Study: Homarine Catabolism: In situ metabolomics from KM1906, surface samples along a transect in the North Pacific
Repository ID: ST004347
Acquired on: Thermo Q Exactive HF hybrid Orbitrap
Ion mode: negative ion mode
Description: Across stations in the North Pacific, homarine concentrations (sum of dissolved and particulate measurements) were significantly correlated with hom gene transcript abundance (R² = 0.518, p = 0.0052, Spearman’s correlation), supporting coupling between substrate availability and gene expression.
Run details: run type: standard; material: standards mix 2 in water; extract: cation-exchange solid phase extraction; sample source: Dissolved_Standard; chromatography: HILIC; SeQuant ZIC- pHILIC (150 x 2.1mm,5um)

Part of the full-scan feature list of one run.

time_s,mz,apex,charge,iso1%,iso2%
411,465.119,6.8e4,-,-,-
412,201.149,1.1e5,-,-,-
413,319.988,9.0e4,-,-,-
413,157.051,7.2e4,-,-,-
414,195.906,6.0e4,-,-,-
415,91.029,3.4e5,-,-,-
415,82.040,3.1e5,-,-,-
415,145.051,1.8e5,-,-,-
415,120.056,1.7e5,-,-,-
415,134.035,1.5e5,-,-,-
415,144.957,1.1e5,-,-,-
415,303.039,1.1e5,-,-,-
415,148.051,9.7e4,-,-,-
415,150.066,9.6e4,-,-,-
415,133.051,8.8e4,-,-,-
416,201.113,8.1e4,-,-,-
417,129.055,1.2e5,-,-,-
417,121.051,8.7e4,-,-,-
417,127.075,5.8e4,-,-,-
418,86.032,1.5e5,-,-,-
418,205.867,6.3e4,-,-,-
419,298.957,3.2e5,-,-,-
419,146.972,1.3e5,-,-,-
419,103.020,1.1e5,-,-,-
419,136.947,9.7e4,-,-,-
419,103.059,8.6e4,-,-,-
419,103.310,7.0e4,-,-,-
420,376.934,1.4e5,-,-,-
420,227.058,1.0e5,-,-,-
420,127.896,7.1e4,-,-,-
420,300.953,7.1e4,-,-,-
421,168.050,1.1e5,-,-,-
421,474.286,8.6e4,-,-,-
422,227.063,1.4e5,-,-,-
422,169.098,1.1e5,-,-,-
423,96.976,1.9e5,-,-,-
424,94.037,1.6e5,-,-,-
424,164.035,8.9e4,-,-,-
425,145.051,1.7e5,-,-,-
425,78.966,9.1e4,-,-,-
426,138.027,3.7e5,-,-,-
426,107.933,1.2e5,-,-,-
426,123.055,1.2e5,-,-,-
426,103.019,1.1e5,-,-,-
426,136.990,7.9e4,-,-,-
426,99.019,7.4e4,-,-,-
426,101.042,6.2e4,-,-,-
426,113.060,5.6e4,-,-,-
427,109.040,4.0e5,-,-,-
427,107.035,3.0e5,-,-,-
427,65.013,2.0e5,-,-,-
427,82.040,1.9e5,-,-,-
427,120.056,1.8e5,-,-,-
427,82.029,1.5e5,-,-,-
427,92.024,1.4e5,-,-,-
427,134.035,1.4e5,-,-,-
427,175.097,8.0e4,-,-,-
428,171.102,1.3e5,-,-,-
428,111.019,8.6e4,-,-,-
429,128.034,1.7e5,-,-,-
429,212.017,1.1e5,-,-,-
429,215.165,9.0e4,-,-,-
429,299.260,6.5e4,-,-,-
430,258.921,7.1e4,-,-,-
430,109.941,1.0e5,-,-,-
432,103.058,1.2e5,-,-,-
432,114.019,1.0e5,-,-,-
432,148.112,8.8e4,-,-,-
432,133.013,7.7e4,-,-,-
432,158.016,7.1e4,-,-,-
432,96.976,2.5e5,-,-,-
432,249.977,8.4e4,-,-,-
433,212.876,1.1e5,-,-,-
433,173.957,8.2e4,-,-,-
433,172.142,7.0e4,-,-,-
434,176.989,1.2e5,-,-,-
435,289.093,4.1e5,-,-,-
435,238.127,9.0e4,-,-,-
435,188.093,7.3e4,-,-,-
435,221.154,6.3e4,-,-,-
436,61.001,2.9e5,-,-,-
436,227.058,1.2e5,-,-,-
437,123.901,4.0e5,-,-,-
437,125.899,1.9e5,-,-,-
437,212.132,1.4e5,-,-,-
437,203.869,7.9e4,-,-,-
437,120.056,7.7e4,-,-,-
438,121.028,3.6e5,-,-,-
438,88.987,1.9e5,-,-,-
438,65.997,1.1e5,-,-,-
438,162.959,7.2e4,-,-,-
438,95.024,6.8e4,-,-,-
439,96.976,2.6e5,-,-,-
439,257.212,5.3e4,-,-,-
439,113.060,5.3e4,-,-,-
440,314.086,1.3e5,-,-,-
440,127.896,8.0e4,-,-,-
440,377.082,6.9e4,-,-,-
442,355.100,2.1e5,-,-,-
442,200.173,7.0e4,-,-,-
